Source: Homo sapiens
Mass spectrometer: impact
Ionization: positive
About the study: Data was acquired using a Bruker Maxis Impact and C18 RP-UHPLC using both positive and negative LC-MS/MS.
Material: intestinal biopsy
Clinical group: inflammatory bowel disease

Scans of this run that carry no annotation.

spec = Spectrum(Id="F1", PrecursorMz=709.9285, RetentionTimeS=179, mz_array=[129.1018, 213.0848, 240.1311, 84.0815, 226.1162, 217.0818, 244.1279, 106.0514, 102.0553, 585.2389, 185.0899, 215.1368, 130.1039, 313.1797, 344.1210, 216.1364, 187.1430, 200.0956, 84.0459, 187.0685, 198.1234, 442.2268], intensity_array=[999, 219, 188, 176, 172, 150, 142, 139, 130, 116, 111, 101, 91, 88, 84, 79, 76, 76, 67, 66, 66, 65])

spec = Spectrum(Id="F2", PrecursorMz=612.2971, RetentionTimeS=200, mz_array=[237.1210, 235.1192, 110.0700, 120.0786, 136.0748, 265.1139, 266.1183, 589.3271, 238.1259, 246.1804, 129.0995, 207.1246, 166.0601, 474.9050, 363.7012, 485.2239, 193.0992, 257.1377, 89.0607, 523.9274, 475.2350, 590.3328], intensity_array=[999, 364, 298, 265, 259, 231, 112, 111, 110, 102, 98, 96, 90, 89, 79, 77, 75, 75, 73, 71, 69, 67])

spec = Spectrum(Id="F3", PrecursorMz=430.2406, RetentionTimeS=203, mz_array=[216.1206, 159.0628, 217.1233, 115.0377, 123.1160, 99.0425, 102.0900, 176.0929], intensity_array=[999, 255, 120, 115, 106, 69, 54, 53])

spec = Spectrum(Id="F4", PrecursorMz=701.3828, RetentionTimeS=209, mz_array=[701.3876, 644.0046, 129.0983, 622.0267], intensity_array=[999, 40, 36, 33])

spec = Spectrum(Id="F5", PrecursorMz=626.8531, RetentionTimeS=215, mz_array=[624.0270, 623.0267, 625.0341, 233.1635, 542.0072, 120.0779, 541.0062, 622.0203, 129.1034, 261.1576, 559.0136], intensity_array=[999, 420, 105, 102, 98, 88, 65, 56, 51, 50, 47])

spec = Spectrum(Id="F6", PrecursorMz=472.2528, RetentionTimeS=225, mz_array=[472.2522, 469.2444, 469.7452, 470.2462, 133.0871, 144.0766, 447.2330, 89.0582, 240.1110], intensity_array=[999, 157, 113, 42, 36, 30, 28, 20, 19])

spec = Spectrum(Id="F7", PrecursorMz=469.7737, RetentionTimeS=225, mz_array=[133.0843, 177.1111, 447.2277, 144.0755, 89.0611, 277.0991, 166.0853, 120.0806, 436.9915, 262.1232], intensity_array=[999, 960, 739, 570, 399, 297, 274, 270, 267, 254])

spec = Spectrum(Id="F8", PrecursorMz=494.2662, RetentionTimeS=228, mz_array=[494.2661, 491.2586, 491.7600, 133.0858, 492.7646, 89.0593, 218.0978, 177.1138, 492.2536, 129.1027, 221.1367, 262.1242, 196.0862], intensity_array=[999, 119, 58, 23, 22, 22, 21, 20, 17, 14, 13, 12, 12])

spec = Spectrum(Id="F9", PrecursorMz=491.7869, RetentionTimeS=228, mz_array=[133.0850, 89.0597, 218.0957, 303.1110, 144.0751, 177.1113, 240.1111, 221.1382], intensity_array=[999, 487, 459, 383, 363, 359, 359, 347])

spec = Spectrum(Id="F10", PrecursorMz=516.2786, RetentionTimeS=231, mz_array=[516.2791, 513.2695, 133.0867, 514.2737, 513.7745, 84.0806, 177.1114, 89.0618], intensity_array=[999, 88, 54, 46, 29, 24, 21, 20])

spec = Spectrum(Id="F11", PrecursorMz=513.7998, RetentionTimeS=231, mz_array=[133.0835], intensity_array=[999])

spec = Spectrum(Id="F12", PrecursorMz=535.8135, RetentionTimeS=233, mz_array=[133.0837, 144.0770, 177.1118, 89.0609], intensity_array=[999, 431, 301, 212])

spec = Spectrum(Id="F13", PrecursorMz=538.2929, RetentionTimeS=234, mz_array=[538.2916, 133.0846, 535.2850, 89.0607, 535.7807, 177.1104, 129.1019, 144.0791, 124.0827, 221.1390, 536.2935], intensity_array=[999, 102, 96, 88, 71, 56, 50, 41, 33, 30, 28])

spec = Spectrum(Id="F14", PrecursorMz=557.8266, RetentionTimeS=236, mz_array=[133.0862, 177.1102, 89.0585, 144.0778, 221.1335, 166.0894, 129.1003, 188.1029], intensity_array=[999, 507, 372, 350, 301, 291, 206, 187])

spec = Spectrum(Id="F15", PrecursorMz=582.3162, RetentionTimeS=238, mz_array=[582.3170, 579.3082, 144.0750, 133.0843, 579.8054, 580.3074, 89.0604, 166.0884, 221.1362, 129.0992, 177.1112, 558.0061, 558.2990, 183.0749], intensity_array=[999, 89, 45, 36, 28, 27, 24, 20, 15, 13, 10, 10, 9, 8])

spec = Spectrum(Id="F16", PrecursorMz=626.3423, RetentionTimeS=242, mz_array=[623.0251, 624.0272, 626.3427, 541.0022, 622.0190], intensity_array=[999, 269, 226, 97, 48])

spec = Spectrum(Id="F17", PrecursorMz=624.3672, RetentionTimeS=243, mz_array=[622.0228, 540.0003, 477.9849, 558.0109], intensity_array=[999, 109, 41, 40])

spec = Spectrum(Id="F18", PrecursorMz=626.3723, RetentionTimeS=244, mz_array=[623.0260, 624.0266, 541.0039, 133.0855, 622.0238], intensity_array=[999, 261, 129, 48, 48])

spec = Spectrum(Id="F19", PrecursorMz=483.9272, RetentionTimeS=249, mz_array=[481.9207, 483.9251, 482.2599, 177.1106, 89.0607, 144.0773, 251.0782, 133.0853, 240.1082, 147.0377, 233.0683, 196.0829, 467.2454, 277.0980], intensity_array=[999, 891, 846, 220, 201, 185, 143, 139, 139, 101, 81, 76, 75, 66])

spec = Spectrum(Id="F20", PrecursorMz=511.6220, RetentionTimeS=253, mz_array=[133.0850, 89.0602, 177.1113, 144.0768, 124.0805, 102.0679, 166.0871, 221.1353, 218.0984, 277.0946, 349.1816, 251.0789, 196.0837, 188.1000, 207.0492, 131.0667, 137.0600, 134.0873], intensity_array=[999, 452, 325, 301, 258, 235, 187, 152, 137, 134, 127, 122, 116, 104, 102, 94, 94, 88])

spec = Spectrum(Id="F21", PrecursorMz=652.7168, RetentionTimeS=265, mz_array=[133.0843, 89.0596, 177.1115, 124.0793, 102.0677, 144.0768, 129.1004, 146.0921, 155.0990, 80.0547, 221.1368, 166.0891, 134.0874, 87.0462, 131.0670, 120.0794, 136.0737, 188.1019, 178.1137, 110.0727, 159.0992, 232.1277], intensity_array=[999, 523, 399, 367, 301, 264, 220, 185, 174, 145, 134, 119, 76, 72, 72, 72, 72, 70, 62, 60, 56, 55])

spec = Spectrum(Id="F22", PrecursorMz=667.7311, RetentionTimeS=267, mz_array=[133.0853, 102.0668, 124.0802, 89.0602, 177.1114, 155.0978, 129.1000, 146.0925, 144.0745, 622.0207, 221.1371, 120.0813, 166.0890, 80.0553, 136.0743, 87.0445, 73.0288, 188.1034, 168.1066, 86.0952, 110.0723, 134.0874], intensity_array=[999, 422, 415, 404, 362, 252, 227, 186, 171, 151, 117, 116, 100, 96, 94, 89, 82, 78, 78, 75, 69, 68])

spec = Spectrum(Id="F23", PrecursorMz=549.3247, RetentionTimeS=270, mz_array=[133.0854, 89.0599, 177.1105, 102.0673, 124.0801, 144.0751, 146.0925, 166.0896, 73.0293, 221.1370, 80.0540, 188.1011, 155.0976, 525.2831, 87.0442, 134.0884, 196.0846, 393.2089, 481.2547, 437.2328, 137.0642, 168.1063], intensity_array=[999, 701, 514, 400, 277, 247, 245, 210, 134, 134, 124, 107, 102, 101, 91, 90, 90, 90, 85, 83, 77, 77])

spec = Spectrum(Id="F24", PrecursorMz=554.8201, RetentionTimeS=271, mz_array=[133.0846, 89.0603, 124.0797, 177.1108, 102.0680, 80.0554, 146.0939, 144.0765, 87.0440, 73.0292, 196.0847, 166.0889, 155.0971, 134.0892, 221.1374, 58.0444, 111.0726, 174.0731, 188.1033, 131.0654, 190.1170, 168.1072], intensity_array=[999, 800, 500, 437, 360, 209, 194, 193, 173, 137, 126, 112, 99, 92, 90, 87, 86, 64, 64, 59, 57, 53])

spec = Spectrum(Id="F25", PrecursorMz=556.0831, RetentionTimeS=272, mz_array=[133.0845, 89.0599, 177.1108, 102.0676, 124.0798, 73.0288, 146.0929, 87.0441, 166.0882, 144.0767, 58.0437, 80.0545, 155.0980, 221.1355, 174.0726, 134.0861, 131.0682, 111.0719, 168.1055, 117.0897, 554.2995, 196.0850], intensity_array=[999, 800, 547, 481, 441, 234, 169, 163, 147, 132, 123, 117, 107, 99, 82, 80, 71, 67, 57, 56, 51, 49])

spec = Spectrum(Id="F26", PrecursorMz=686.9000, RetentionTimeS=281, mz_array=[133.0853, 89.0598, 102.0672, 124.0799, 177.1110, 146.0928, 80.0548, 87.0442, 73.0287, 155.0983, 144.0767, 221.1373, 166.0886, 188.1022, 131.0677, 117.0892, 168.1057, 134.0891, 137.0608, 175.0946], intensity_array=[999, 555, 410, 391, 390, 243, 155, 144, 134, 131, 127, 117, 104, 77, 69, 63, 62, 57, 48, 45])

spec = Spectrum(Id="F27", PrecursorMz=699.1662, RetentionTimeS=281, mz_array=[133.0852, 89.0600, 177.1109, 124.0799, 102.0676, 146.0927, 80.0546, 144.0751, 155.0973, 87.0441, 166.0890, 73.0292, 221.1369, 168.1058, 188.1026, 210.1139, 131.0675, 117.0890, 175.0940, 58.0433, 134.0866, 113.0599], intensity_array=[999, 644, 434, 426, 360, 197, 170, 153, 143, 131, 108, 96, 83, 65, 63, 62, 58, 56, 53, 53, 46, 44])

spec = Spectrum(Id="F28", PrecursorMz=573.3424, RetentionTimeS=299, mz_array=[133.0856, 89.0600, 124.0801, 102.0667, 177.1110, 73.0288, 146.0925, 80.0546, 144.0766, 137.0631, 166.0895, 174.0712, 87.0451, 221.1348, 58.0432, 131.0681, 188.1010, 168.1072, 175.0880, 196.0839, 210.1158, 569.3079], intensity_array=[999, 605, 494, 454, 440, 228, 215, 201, 179, 150, 145, 111, 108, 98, 95, 87, 87, 83, 80, 77, 74, 73])

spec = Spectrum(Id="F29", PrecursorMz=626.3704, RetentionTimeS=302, mz_array=[623.0256, 624.0275, 133.0852, 541.0047, 89.0601, 177.1103, 124.0801, 102.0668, 622.0230, 146.0938], intensity_array=[999, 242, 146, 113, 102, 90, 77, 51, 45, 45])

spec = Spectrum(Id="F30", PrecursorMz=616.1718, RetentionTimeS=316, mz_array=[616.1710, 557.1589, 558.1624, 540.0021, 614.1745, 558.0110, 475.9867, 477.9871, 559.1619, 393.9701, 555.1699, 455.9822, 133.0842, 415.9705], intensity_array=[999, 372, 118, 78, 65, 35, 33, 30, 28, 25, 22, 19, 18, 16])

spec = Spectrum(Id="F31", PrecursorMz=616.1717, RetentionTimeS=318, mz_array=[616.1717, 557.1587, 558.1633, 614.1755, 539.9991, 558.0093, 477.9844, 559.1611, 475.9901, 555.1653, 413.9693, 393.9702, 498.1441], intensity_array=[999, 392, 146, 75, 59, 32, 30, 25, 22, 22, 21, 20, 17])

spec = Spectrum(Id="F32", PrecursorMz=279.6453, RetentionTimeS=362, mz_array=[184.0721, 104.1064, 136.9302, 216.9786, 124.9995, 172.9511, 149.0117, 154.9397, 198.9674, 228.9750, 131.0012, 190.9606, 86.0940, 112.9919, 162.9449, 167.0404, 163.0151, 118.9202, 180.9579, 210.9700, 203.9307, 214.9557], intensity_array=[999, 340, 338, 337, 314, 311, 247, 244, 204, 201, 187, 163, 151, 124, 122, 115, 107, 105, 104, 87, 78, 74])

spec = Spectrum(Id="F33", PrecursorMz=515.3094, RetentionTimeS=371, mz_array=[459.2433, 104.1070, 313.2715, 146.9796, 478.3269, 460.2512, 184.0723, 86.0969, 449.1880, 478.2517, 485.7744, 515.3085], intensity_array=[999, 499, 221, 174, 166, 150, 125, 85, 67, 64, 54, 43])

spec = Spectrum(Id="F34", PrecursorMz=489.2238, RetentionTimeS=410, mz_array=[487.3554, 475.2105, 204.9779, 186.9658, 339.2163, 168.9536, 224.9799, 433.1978, 242.9911, 150.9450, 476.2106], intensity_array=[999, 162, 155, 148, 105, 92, 80, 79, 71, 47, 43])

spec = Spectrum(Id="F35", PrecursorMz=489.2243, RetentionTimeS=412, mz_array=[487.3560, 475.2090, 186.9684, 168.9540, 204.9757, 242.9921, 320.3257, 224.9821, 261.0031, 226.9985, 476.2182, 357.2262, 339.2156, 471.2094], intensity_array=[999, 143, 117, 112, 110, 74, 72, 51, 46, 45, 45, 44, 43, 43])

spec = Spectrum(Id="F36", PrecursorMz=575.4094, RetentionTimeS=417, mz_array=[575.4083, 573.0179], intensity_array=[999, 28])

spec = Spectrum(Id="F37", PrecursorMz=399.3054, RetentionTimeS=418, mz_array=[399.3054, 133.9696, 115.9627, 116.9692, 148.9592, 150.9583, 151.9783, 135.9693, 117.9592, 243.9407, 353.9507, 312.9301], intensity_array=[999, 112, 97, 40, 34, 31, 31, 27, 26, 25, 25, 24])

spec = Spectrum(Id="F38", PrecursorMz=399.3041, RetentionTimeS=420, mz_array=[399.3057, 115.9617, 133.9705, 148.9601, 117.9585, 247.9339, 149.9829, 295.9775, 375.9614, 150.9564, 116.9701, 376.9369, 290.9211], intensity_array=[999, 137, 126, 69, 44, 39, 35, 33, 28, 27, 26, 26, 25])

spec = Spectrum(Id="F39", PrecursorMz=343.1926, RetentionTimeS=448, mz_array=[343.1921, 183.0316, 229.0769, 141.0164, 325.1767, 263.0929, 189.0463, 211.0639], intensity_array=[999, 53, 44, 37, 32, 31, 31, 28])

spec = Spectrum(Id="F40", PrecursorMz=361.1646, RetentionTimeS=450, mz_array=[337.2018, 319.1914, 338.2078, 355.2094, 157.0157, 140.9858, 185.0134, 159.0088, 152.9982, 189.0048, 178.9746, 174.9876, 169.0156, 231.0520], intensity_array=[999, 215, 194, 117, 87, 85, 78, 74, 73, 67, 64, 63, 62, 53])

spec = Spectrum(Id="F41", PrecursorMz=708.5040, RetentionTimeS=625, mz_array=[607.3865, 551.3254, 663.4489, 495.2639, 664.4527, 608.3885, 552.3253, 496.2634, 665.4535, 439.2075, 553.3303, 609.3980, 440.2076, 708.5033], intensity_array=[999, 987, 912, 728, 473, 443, 376, 186, 135, 118, 97, 59, 46, 44])

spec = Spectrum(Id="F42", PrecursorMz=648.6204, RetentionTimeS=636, mz_array=[264.2668, 282.2769, 265.2715, 252.2663, 630.6136, 631.6166, 283.2820], intensity_array=[999, 201, 177, 99, 79, 50, 49])
